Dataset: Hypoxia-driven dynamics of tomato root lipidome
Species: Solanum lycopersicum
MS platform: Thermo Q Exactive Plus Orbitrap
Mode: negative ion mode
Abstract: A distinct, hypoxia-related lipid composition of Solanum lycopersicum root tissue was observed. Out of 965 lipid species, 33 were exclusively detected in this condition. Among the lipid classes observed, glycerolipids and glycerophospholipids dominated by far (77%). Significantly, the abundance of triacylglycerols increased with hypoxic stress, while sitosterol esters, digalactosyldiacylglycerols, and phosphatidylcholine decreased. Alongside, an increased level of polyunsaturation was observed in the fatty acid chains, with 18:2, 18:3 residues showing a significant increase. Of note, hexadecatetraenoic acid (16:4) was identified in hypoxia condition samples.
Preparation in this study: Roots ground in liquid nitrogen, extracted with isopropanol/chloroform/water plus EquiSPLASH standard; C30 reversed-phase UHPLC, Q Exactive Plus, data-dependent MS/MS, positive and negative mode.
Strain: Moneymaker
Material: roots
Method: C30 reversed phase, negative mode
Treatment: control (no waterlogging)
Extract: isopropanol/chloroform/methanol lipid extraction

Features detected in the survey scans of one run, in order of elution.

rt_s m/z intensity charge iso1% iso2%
1484 299.919 6.0e4 - - -
1485 114.933 2.0e5 - - -
1485 130.928 1.3e5 - - -
1485 131.914 1.3e5 - - -
1485 334.855 1.0e5 - - -
1485 134.920 7.0e4 - - -
1486 118.923 2.8e5 - - -
1486 160.917 2.2e5 - - -
1486 213.910 2.1e5 - - -
1486 112.945 2.1e5 - - -
1486 100.924 1.7e5 - - -
1486 335.856 7.9e4 - - -
1487 113.925 3.2e5 - - -
1487 210.916 1.1e5 - - -
1488 112.980 1.9e5 - - -
1488 284.867 6.4e4 - - -
1488 117.935 5.3e5 - - -
1488 113.023 2.5e5 - - -
1488 118.935 6.8e4 - - -
1489 433.369 1.8e5 1 32 -
1489 131.034 1.1e5 - - -
1490 138.018 1.5e5 - - -
1492 116.920 4.5e5 - - -
1492 885.682 3.2e5 1 64 20
1492 873.682 9.2e4 1 61 -
1496 113.925 2.4e5 - - -
1496 112.980 2.0e5 - - -
1496 294.950 1.8e5 1 13 -
1496 197.962 1.8e5 - - -
1497 228.905 1.7e5 - - -
1497 280.898 1.3e5 - - -
1497 317.006 6.6e4 - - -
1498 117.935 5.0e5 - - -
1498 271.016 3.7e5 1 6 -
1498 112.980 2.2e5 - - -
1498 142.928 2.0e5 - - -
1498 158.990 1.0e5 - - -
1498 290.866 9.8e4 - - -
1498 288.865 9.1e4 - - -
1498 134.920 6.4e4 - - -
1498 338.857 6.3e4 - - -
1498 754.692 6.1e4 1 40 -
1500 116.920 3.4e5 - - -
1501 112.946 1.8e5 - - -
1503 722.471 9.5e4 2 91 -
1503 868.680 7.5e4 1 52 13
1506 112.946 1.7e5 - - -
1506 113.024 1.4e5 - - -
1506 239.059 2.4e5 - - -
1506 313.078 1.8e5 1 25 13
1506 146.922 1.4e5 - - -
1506 165.040 1.1e5 - - -
1506 223.028 7.1e4 - - -
1506 359.084 6.5e4 - - -
1506 285.065 6.4e4 - - -
1507 113.987 5.2e5 - - -
1508 113.023 1.8e5 - - -
1509 128.958 9.5e4 - - -
1511 222.878 4.9e5 - - -
1511 149.936 4.2e5 - - -
1511 220.877 3.5e5 - - -
1511 219.878 3.3e5 - - -
1511 216.879 3.0e5 - - -
1511 174.955 2.8e5 - - -
1511 899.698 2.1e5 1 56 21
1511 224.880 1.9e5 - - -
1511 218.877 1.9e5 - - -
1511 221.878 1.8e5 - - -
1511 261.914 1.6e5 - - -
1511 190.887 1.5e5 - - -
1511 146.922 1.4e5 - - -
1511 162.892 1.3e5 - - -
1511 187.888 9.6e4 - - -
1511 184.889 7.9e4 - - -
1511 160.892 7.8e4 - - -
1511 341.857 7.6e4 - - -
1511 186.887 7.2e4 - - -
1511 196.921 6.5e4 - - -
1511 189.888 6.4e4 - - -
1511 342.855 6.4e4 - - -
1512 117.935 3.8e5 - - -
1512 197.962 2.3e5 - - -
1512 188.887 9.9e4 - - -
1512 146.965 6.3e4 - - -
1512 196.878 6.2e4 - - -
1516 113.023 2.3e5 - - -
1517 887.698 3.6e5 1 61 19
1517 138.018 1.4e5 - - -
1517 112.980 1.8e5 - - -
1517 112.980 1.8e5 - - -
1517 856.680 6.8e4 1 53 22
1518 113.925 1.8e5 - - -
1518 731.634 1.0e5 1 71 16
1519 639.572 1.4e5 1 49 -
1519 755.581 9.3e4 1 46 17
1520 116.920 4.6e5 - - -
1522 158.990 1.0e5 - - -
1523 667.603 2.4e5 1 52 11
1523 117.935 4.5e5 - - -
1523 112.945 2.1e5 - - -
1524 112.980 2.3e5 - - -
1524 113.925 2.2e5 - - -
1524 127.039 6.4e4 - - -
1525 117.935 4.4e5 - - -
1525 333.856 1.1e5 - - -
1525 299.919 7.7e4 - - -
1525 335.856 7.2e4 - - -
1526 200.858 1.8e5 - - -
1526 336.855 1.7e5 1 17 -
1528 259.900 9.6e4 1 14 -
1528 258.901 4.1e5 - - -
1528 294.950 1.7e5 1 10 -
1528 290.865 1.1e5 - - -
1528 236.083 8.4e4 - - -
1528 338.857 7.2e4 - - -
1529 271.016 4.8e5 1 6 -
1529 118.923 2.3e5 - - -
1529 112.946 2.0e5 - - -
1529 239.059 1.2e5 - - -
1529 313.078 9.1e4 1 16 -
1530 280.898 1.5e5 1 12 -
1530 114.988 1.5e5 - - -
1531 113.023 2.2e5 - - -
1531 213.910 2.0e5 - - -
1531 138.018 1.5e5 - - -
1531 210.916 1.2e5 - - -
1531 287.866 7.7e4 - - -
1531 334.854 1.1e5 - - -
1531 330.857 1.0e5 - - -
1531 317.006 7.3e4 - - -
1531 332.855 6.4e4 - - -
1532 160.978 6.7e4 - - -
1535 146.922 1.3e5 - - -
1536 882.696 1.2e5 1 60 24
1537 112.945 1.5e5 - - -
1538 112.980 1.9e5 - - -
1540 113.987 5.3e5 - - -
1540 913.714 4.4e5 1 57 19
1540 113.023 2.1e5 - - -
1541 693.619 6.7e4 1 45 -
1542 112.946 2.0e5 - - -
1542 158.990 1.0e5 - - -
1542 103.039 1.5e5 - - -
1542 146.922 1.4e5 - - -
1543 113.023 2.3e5 - - -
1543 112.980 1.9e5 - - -
1543 887.698 1.6e5 1 54 22
1545 117.935 3.9e5 - - -
1545 112.980 1.8e5 - - -
1545 112.944 1.2e5 - - -
1546 116.919 4.6e5 - - -
1546 145.922 4.0e5 - - -
1549 113.023 2.1e5 - - -
1551 239.059 1.7e5 - - -
1551 313.078 1.3e5 - - -
1551 165.040 9.0e4 - - -
1552 190.887 2.2e5 - - -
1552 186.887 9.6e4 - - -
1552 341.857 9.2e4 - - -
1552 192.890 8.7e4 - - -
1552 161.893 8.0e4 - - -
1552 158.892 7.0e4 - - -
1553 180.972 2.8e5 - - -
1553 163.839 1.0e5 - - -
1553 342.855 7.8e4 - - -
1554 293.049 1.1e5 - - -
1554 165.836 9.7e4 - - -
1556 117.935 3.9e5 - - -
1556 113.023 2.1e5 - - -
1556 261.914 2.0e5 - - -
1556 146.965 1.3e5 - - -
1556 128.958 1.2e5 - - -
1556 260.916 1.1e5 - - -
1556 170.832 7.9e4 - - -
1556 190.858 7.2e4 - - -
1556 195.024 7.1e4 - - -
1556 183.897 6.3e4 - - -
1556 129.974 6.2e4 - - -
1556 329.901 6.0e4 - - -
1558 294.950 3.8e5 1 13 -
1558 280.898 3.2e5 1 12 -
1558 146.922 1.5e5 - - -
1558 243.953 1.1e5 - - -
1558 154.972 1.1e5 - - -
1558 235.085 9.8e4 - - -
1558 241.856 7.4e4 - - -
1558 234.923 6.1e4 - - -
1560 913.714 2.4e5 1 68 19
1561 200.858 1.2e5 - - -
1561 901.714 6.1e4 - - -
1563 158.990 9.9e4 - - -
1564 330.857 9.2e4 - - -
1564 112.946 1.9e5 - - -
1565 117.935 3.6e5 - - -
1565 136.890 2.2e5 - - -
1565 206.850 2.0e5 - - -
1565 210.848 1.9e5 - - -
1565 103.039 1.3e5 - - -
1565 146.922 1.1e5 - - -
1565 214.846 1.1e5 - - -
1565 127.039 7.0e4 - - -
1565 117.054 6.1e4 - - -
1566 212.849 2.8e5 - - -
1566 239.059 1.5e5 - - -
1566 313.078 9.4e4 - - -
1566 165.040 8.3e4 - - -
1566 180.859 6.7e4 - - -
1568 113.023 2.3e5 - - -
1568 209.849 1.8e5 - - -
1568 211.850 9.6e4 - - -
1569 208.848 1.4e5 - - -
1570 214.851 1.3e5 - - -
1573 927.729 1.9e5 1 65 18
1574 113.023 2.3e5 - - -
1574 112.980 2.0e5 - - -
1574 338.857 6.6e4 - - -
1575 112.945 1.8e5 - - -
1575 695.634 7.7e4 1 60 -
1576 158.990 9.6e4 - - -
1579 915.729 2.6e5 1 63 21
1580 333.856 1.0e5 - - -
1581 113.023 2.4e5 - - -
1581 239.059 1.3e5 - - -
1581 313.078 9.4e4 - - -
1581 165.040 6.5e4 - - -
1582 112.981 1.9e5 - - -
1582 182.988 1.1e5 - - -
1582 335.856 7.9e4 - - -
1582 259.900 7.3e4 - - -
1582 150.888 6.0e4 - - -
1583 258.901 3.1e5 - - -
1583 334.854 1.2e5 - - -
1584 117.935 3.8e5 - - -
1584 336.855 1.7e5 1 15 -
1585 210.916 1.1e5 - - -
1585 317.006 1.0e5 - - -
1587 294.950 3.2e5 1 12 -
1587 280.898 2.7e5 1 15 -
1587 243.953 6.6e4 - - -
1588 927.729 2.4e5 1 57 25
1588 249.964 1.7e5 - - -
1588 154.972 1.4e5 - - -
1588 146.922 1.3e5 - - -
1591 799.697 9.2e4 1 60 -
1592 220.877 5.0e5 - - -
1592 219.878 4.8e5 - - -
1592 216.879 4.5e5 - - -
1592 224.880 3.4e5 - - -
1592 117.935 3.3e5 - - -
1592 221.878 2.8e5 - - -
1592 218.877 2.7e5 - - -
1592 190.887 2.3e5 - - -
1592 213.910 1.9e5 - - -
1592 162.892 1.6e5 - - -
1592 188.887 1.5e5 - - -
1592 163.839 1.5e5 - - -
1592 187.888 1.5e5 - - -
1592 165.836 1.4e5 - - -
1592 184.889 1.4e5 1 17 -
1592 146.965 1.3e5 - - -
1592 160.891 1.3e5 - - -
1592 293.049 1.3e5 - - -
1592 190.858 1.2e5 - - -
1592 159.893 1.1e5 - - -
1592 189.888 1.1e5 - - -
1592 196.878 9.3e4 - - -
1592 168.835 7.2e4 - - -
1592 164.894 7.1e4 - - -
1592 192.856 6.9e4 - - -
1592 194.877 6.7e4 - - -
1592 144.027 6.5e4 - - -
1592 161.893 6.3e4 - - -
1592 158.892 6.2e4 - - -
1592 129.974 6.1e4 - - -
1594 180.972 5.4e5 1 3 -
1594 239.059 3.0e5 - - -
1594 313.078 2.2e5 - - -
1594 165.040 1.5e5 - - -
1594 170.832 1.4e5 - - -
1594 156.894 1.2e5 - - -
1594 146.922 1.1e5 - - -
1594 359.084 1.0e5 - - -
1594 264.934 9.8e4 - - -
1594 241.856 9.8e4 - - -
1594 195.024 9.0e4 - - -
1594 285.065 8.3e4 - - -
1594 223.028 7.5e4 - - -
1594 243.853 7.5e4 - - -
1594 172.829 6.0e4 - - -
1599 683.634 3.2e5 1 54 12
1600 915.729 4.1e5 1 52 18
1601 117.935 2.9e5 - - -
1602 113.023 2.1e5 - - -
1602 112.944 1.5e5 - - -
1605 239.059 1.6e5 - - -
1605 929.745 1.4e5 1 73 29
1605 313.078 1.1e5 1 22 -
1606 165.040 6.9e4 - - -
1607 117.935 3.6e5 - - -
1607 280.898 3.4e5 - - -
1607 146.965 1.3e5 - - -
1607 184.889 1.2e5 1 12 -
1607 196.878 8.7e4 - - -
1607 163.839 8.5e4 - - -
1607 293.049 6.4e4 - - -
1609 138.018 1.6e5 - - -
1609 146.922 9.4e4 - - -
1609 195.024 7.9e4 - - -
1609 165.836 7.5e4 - - -
1613 941.744 5.6e5 1 64 26
1613 112.945 2.1e5 - - -
1614 929.745 2.2e5 1 55 20
1615 239.059 1.2e5 - - -
1615 313.078 7.8e4 - - -
1615 150.888 6.8e4 - - -
1616 259.900 7.0e4 - - -
1617 333.856 1.1e5 - - -
1618 258.901 3.1e5 - - -
1618 112.981 2.2e5 - - -
1618 112.980 2.1e5 - - -
1618 103.039 1.5e5 - - -
1618 317.006 1.0e5 - - -
1618 158.990 9.9e4 - - -
1620 113.023 2.3e5 - - -
1622 146.922 1.1e5 - - -
1624 180.972 4.6e5 - - -
1624 929.745 2.1e5 1 53 18
1624 154.972 1.9e5 - - -
1624 195.024 1.4e5 - - -
1624 165.836 1.1e5 - - -
1624 163.839 1.0e5 - - -
1624 243.853 9.2e4 - - -
1624 196.878 8.4e4 - - -
1624 264.934 8.4e4 - - -
1624 172.829 7.5e4 - - -
1624 129.974 7.1e4 - - -
1624 144.027 7.0e4 - - -
1625 239.059 2.3e5 - - -
1625 313.078 1.6e5 - - -
1625 165.040 9.4e4 - - -
1625 189.888 8.3e4 - - -
1625 285.065 6.5e4 - - -
1625 223.028 6.0e4 - - -
1628 943.760 5.6e5 1 58 21
1634 116.920 2.8e5 - - -
1634 239.059 1.5e5 - - -
1634 165.040 6.5e4 - - -
1635 955.760 5.0e5 1 67 23
1635 146.965 1.4e5 - - -
1639 280.898 3.7e5 1 12 -
1639 134.894 3.4e5 - - -
1639 384.935 1.2e5 - - -
1639 272.019 8.4e4 - - -
1639 285.031 5.9e4 - - -
1640 711.666 5.0e5 1 49 14
1640 112.946 1.9e5 - - -
1640 113.024 1.7e5 - - -
1640 295.950 6.4e4 - - -
1641 112.980 1.9e5 - - -
1641 146.922 8.4e4 - - -
1645 943.760 4.0e5 1 59 24
1645 113.023 2.0e5 - - -
1648 957.776 3.9e5 1 59 24
1649 112.946 1.8e5 - - -
1649 113.024 1.3e5 - - -
1653 146.922 8.2e4 - - -
1654 969.776 5.5e5 1 61 23
1656 239.059 1.3e5 - - -
1656 313.078 8.1e4 - - -
1658 867.817 7.1e4 - - -
1659 112.946 2.0e5 - - -
1663 195.024 2.0e5 - - -
1663 983.791 1.7e5 1 70 28
1664 154.972 3.3e5 - - -
1664 143.034 6.8e4 - - -
1668 971.792 4.6e5 1 68 23
1668 112.946 1.5e5 - - -
1668 113.024 1.5e5 - - -
1669 145.049 2.7e5 - - -
1669 129.054 9.9e4 - - -
1671 113.023 2.5e5 - - -
1671 397.889 1.1e5 - - -
1671 248.849 1.1e5 - - -
1672 739.697 4.4e5 1 50 -
1677 117.935 3.7e5 - - -
1679 112.980 2.3e5 - - -
1679 997.807 9.6e4 1 67 -
1683 112.945 2.1e5 - - -
1685 985.808 1.1e5 1 55 -
1686 112.980 2.2e5 - - -
1688 753.713 3.7e5 1 59 -
1688 138.018 1.6e5 - - -
1689 280.898 5.0e5 - - -
1689 112.980 2.1e5 - - -
1689 329.901 6.0e4 - - -
1689 520.910 6.0e4 - - -
1691 117.935 3.7e5 - - -
1691 186.887 7.4e4 - - -
1693 224.880 2.2e5 - - -
1693 188.887 1.1e5 - - -
